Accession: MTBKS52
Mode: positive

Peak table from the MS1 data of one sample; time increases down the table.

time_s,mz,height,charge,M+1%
728,393.331,3.1e1,-,-
729,184.985,3.7e1,-,-
729,305.277,2.2e1,-,-
729,620.442,1.7e1,-,-
729,394.356,5.2e1,-,-
730,277.185,8.1e1,-,-
730,141.000,2.4e1,-,-
730,576.406,2.6e1,-,-
730,438.376,2.0e1,-,-
731,350.324,4.0e1,-,-
731,481.314,2.4e1,-,-
731,276.634,2.2e1,-,-
731,596.280,1.8e1,-,-
731,595.279,2.7e1,-,-
731,296.143,2.1e1,-,-
731,145.959,1.9e1,-,-
732,184.989,2.8e1,-,-
732,532.392,2.8e1,-,-
732,355.290,1.8e1,-,-
733,597.309,7.5e1,-,-
733,158.968,4.9e1,-,-
733,327.255,2.1e1,-,-
733,263.234,1.8e1,-,-
734,428.333,1.9e1,1,42
734,112.518,2.5e1,-,-
735,240.106,2.1e1,-,-
735,366.373,3.1e1,-,-
736,415.230,3.9e1,-,-
736,394.361,2.9e1,-,-
737,371.281,2.8e1,-,-
737,143.965,3.5e1,-,-
737,145.958,1.8e1,-,-
738,349.295,2.5e1,-,-
738,327.257,2.2e1,-,-
739,184.989,3.4e1,-,-
739,186.992,2.0e1,-,-
741,433.237,2.8e1,-,-
742,366.379,2.9e1,-,-
743,182.970,2.3e1,-,-
743,143.966,4.0e1,-,-
744,141.965,6.6e1,-,-
744,186.966,3.9e1,-,-
745,556.456,1.8e1,-,-
746,335.265,8.7e1,-,-
748,128.953,2.8e1,-,-
748,186.973,3.4e1,-,-
749,158.963,4.5e1,-,-
749,100.011,1.7e1,-,-
750,355.286,1.7e1,-,-
750,143.966,3.9e1,-,-
750,241.886,2.2e1,-,-
751,468.397,2.1e1,-,-
751,165.988,1.8e1,-,-
751,433.242,1.7e1,-,-
752,512.422,5.1e1,-,-
753,158.966,4.9e1,-,-
753,517.378,3.1e1,1,35
754,130.969,1.7e1,-,-
757,468.389,3.4e1,-,-
757,143.961,4.4e1,-,-
758,468.400,4.1e1,-,-
758,243.896,2.6e1,-,-
759,141.962,5.0e1,-,-
759,113.967,4.8e1,-,-
759,100.014,2.0e1,-,-
761,580.333,3.3e1,-,-
762,546.328,6.1e1,1,35
762,468.397,4.6e1,-,-
762,110.018,3.1e1,-,-
763,186.976,3.9e1,-,-
763,407.345,2.8e1,-,-
763,113.015,2.8e1,-,-
763,512.412,2.5e1,-,-
763,451.384,1.9e1,-,-
764,140.997,2.6e1,-,-
764,423.331,2.5e1,-,-
764,140.958,1.7e1,-,-
765,588.372,7.1e1,-,-
765,622.375,5.2e1,-,-
765,184.985,5.0e1,-,-
765,158.963,3.7e1,-,-
765,303.693,3.2e1,-,-
765,243.890,2.6e1,-,-
765,128.952,2.1e1,-,-
765,623.397,2.0e1,-,-
766,452.390,2.5e1,-,-
766,430.335,2.2e1,-,-
767,143.962,4.6e1,-,-
767,158.968,3.8e1,-,-
767,512.417,2.4e1,-,-
768,113.967,3.5e1,-,-
768,115.967,3.5e1,-,-
768,145.956,1.8e1,-,-
769,110.020,3.2e1,-,-
770,545.394,1.7e1,-,-
770,100.012,1.8e1,-,-
771,512.428,2.0e1,-,-
773,184.989,4.5e1,-,-
773,154.966,1.7e1,-,-
773,363.323,3.7e1,-,-
